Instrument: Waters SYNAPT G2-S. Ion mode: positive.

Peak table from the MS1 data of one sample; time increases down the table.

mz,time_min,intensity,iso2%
182.772,11.67,3.7e2,-
173.108,11.69,4.4e2,-
108.070,11.69,3.5e2,-
172.385,11.69,2.4e2,-
181.976,11.71,4.5e2,-
107.991,11.71,3.7e2,-
173.016,11.71,2.8e2,-
208.169,11.71,2.6e2,-
283.128,11.73,3.2e2,-
149.025,11.78,3.2e2,-
108.419,11.81,4.2e2,-
163.977,11.83,3.6e2,-
686.197,11.83,3.0e2,-
177.957,11.83,2.8e2,-
108.014,11.86,3.5e2,-
226.179,11.89,3.3e2,-
182.972,11.89,2.8e2,-
760.216,11.91,4.3e2,-
115.802,11.91,4.0e2,-
172.417,11.91,3.7e2,-
172.857,11.91,3.1e2,-
240.987,11.91,2.4e2,-
759.219,11.93,4.4e2,-
219.930,11.93,3.1e2,-
108.947,11.93,2.9e2,-
172.816,11.96,3.8e2,-
107.976,11.98,3.1e2,-
285.333,11.99,2.5e2,-
156.962,11.99,2.5e2,-
108.387,12.01,4.2e2,-
234.907,12.01,4.0e2,-
172.991,12.01,3.5e2,-
108.420,12.01,3.4e2,-
686.197,12.01,2.5e2,-
115.777,12.03,3.0e2,-
832.239,12.05,3.3e2,-
108.332,12.06,4.0e2,-
182.972,12.06,3.9e2,-
172.894,12.06,3.7e2,-
107.941,12.06,3.1e2,-
182.998,12.08,2.2e2,-
107.918,12.10,2.9e2,-
108.409,12.13,4.1e2,-
108.020,12.13,2.7e2,-
220.928,12.13,2.6e2,-
375.095,12.13,2.4e2,-
685.199,12.14,4.4e2,-
108.401,12.16,3.0e2,-
108.425,12.18,4.5e2,-
313.139,12.18,3.3e2,-
240.987,12.18,1.9e2,-
143.970,12.19,3.3e2,-
107.974,12.19,3.0e2,-
108.372,12.23,2.9e2,-
458.469,12.25,3.6e2,-
172.778,12.25,3.5e2,-
212.235,12.26,3.2e2,-
108.339,12.26,3.2e2,-
107.978,12.28,3.5e2,-
107.922,12.28,3.3e2,-
172.232,12.28,2.9e2,-
108.399,12.30,3.4e2,-
172.875,12.30,2.8e2,-
227.110,12.31,3.1e2,-
115.720,12.31,2.3e2,-
173.033,12.33,4.0e2,-
108.451,12.33,2.9e2,-
234.908,12.35,3.7e2,-
149.025,12.35,3.1e2,-
208.169,12.37,3.4e2,-
108.458,12.37,3.1e2,-
348.325,12.37,2.3e2,-
181.976,12.41,3.2e2,-
285.333,12.41,3.0e2,-
108.235,12.43,3.4e2,-
108.442,12.45,3.3e2,-
108.151,12.45,1.8e2,-
108.422,12.48,4.1e2,-
107.990,12.50,3.8e2,-
832.230,12.50,2.8e2,-
354.860,12.51,2.1e2,-
486.502,12.53,3.0e2,-
108.093,12.53,2.0e2,-
759.218,12.55,4.3e2,-
172.934,12.55,3.2e2,-
108.641,12.60,3.9e2,-
108.266,12.60,2.4e2,-
172.247,12.62,3.8e2,-
241.945,12.62,2.8e2,-
285.334,12.62,2.5e2,-
514.531,12.66,4.3e2,-
108.470,12.68,3.9e2,-
108.973,12.70,3.3e2,-
171.149,12.71,4.3e2,-
182.971,12.71,3.7e2,-
220.927,12.71,2.6e2,-
108.431,12.73,3.1e2,-
108.437,12.75,4.0e2,-
124.086,12.75,3.1e2,-
156.962,12.75,3.0e2,-
172.727,12.75,2.9e2,-
219.930,12.77,2.9e2,-
107.888,12.77,2.4e2,-
108.295,12.83,3.2e2,-
108.027,12.85,3.9e2,-
149.023,12.85,3.3e2,-
107.997,12.85,3.0e2,-
172.692,12.85,3.0e2,-
375.097,12.85,2.8e2,-
108.553,12.87,3.4e2,-
144.031,12.87,3.2e2,-
107.966,12.89,4.3e2,-
108.483,12.89,4.2e2,-
172.911,12.89,4.2e2,-
172.370,12.89,2.9e2,-
228.087,12.89,2.2e2,-
172.235,12.90,4.0e2,-
108.375,12.90,3.8e2,-
107.884,12.90,2.8e2,-
458.469,12.90,2.8e2,-
241.945,12.93,4.1e2,-
181.975,12.95,3.9e2,-
182.973,12.95,3.4e2,-
108.502,12.98,3.6e2,-
108.478,12.98,2.8e2,-
285.333,13.00,2.8e2,-
283.128,13.02,4.2e2,-
172.207,13.02,4.0e2,-
108.515,13.02,3.5e2,-
158.950,13.03,2.6e2,-
163.977,13.05,3.9e2,-
108.492,13.05,2.2e2,-
108.451,13.07,3.6e2,-
354.861,13.07,2.4e2,-
107.971,13.10,3.0e2,-
108.010,13.12,2.9e2,-
108.343,13.14,4.0e2,-
108.173,13.14,3.4e2,-
111.091,13.15,3.7e2,-
143.018,13.15,3.2e2,-
110.467,13.15,2.8e2,-
172.957,13.17,4.0e2,-
172.813,13.17,3.5e2,-
108.331,13.17,2.4e2,-
144.031,13.20,4.0e2,-
208.168,13.20,2.6e2,-
172.373,13.22,3.9e2,-
108.444,13.22,3.2e2,-
182.191,13.22,2.7e2,-
172.337,13.22,2.4e2,-
283.128,13.23,4.4e2,-
156.064,13.23,3.5e2,-
107.939,13.23,3.5e2,-
108.257,13.23,2.3e2,-
182.998,13.25,3.5e2,-
172.857,13.27,2.4e2,-
254.101,13.29,3.7e2,-
156.961,13.30,3.8e2,-
107.979,13.32,3.7e2,-
108.401,13.32,2.9e2,-
108.472,13.34,3.3e2,-
299.149,13.39,3.8e2,-
108.315,13.39,3.3e2,-
108.378,13.44,4.0e2,-
162.981,13.49,3.7e2,-
107.893,13.49,2.9e2,-
760.218,13.49,2.5e2,-
172.270,13.49,2.4e2,-
108.403,13.52,2.2e2,-
181.974,13.54,1.9e2,-
108.450,13.55,3.0e2,-
225.007,13.61,2.9e2,-
107.958,13.61,2.8e2,-
163.977,13.62,2.6e2,-
226.180,13.64,2.5e2,-
173.077,13.64,2.4e2,-
144.031,13.66,3.0e2,-
149.022,13.66,2.5e2,-
108.480,13.67,2.8e2,-
172.816,13.69,2.8e2,-
172.418,13.71,1.6e2,-
125.020,13.74,2.4e2,-
143.018,13.74,2.3e2,-
254.102,13.75,2.1e2,-
209.152,13.77,2.4e2,-
182.986,13.77,2.2e2,-
241.943,13.79,2.2e2,-
402.098,13.79,1.5e2,-
177.957,13.79,1.2e2,-
126.055,13.81,3.2e2,-
194.116,13.81,2.7e2,-
213.239,13.81,2.3e2,-
218.928,13.82,3.7e2,-
234.180,13.82,1.5e2,-
228.088,13.86,2.4e2,-
168.047,13.86,2.0e2,-
610.177,13.87,3.7e2,-
199.181,13.87,2.3e2,-
255.134,13.87,2.0e2,-
283.124,13.87,1.6e2,-
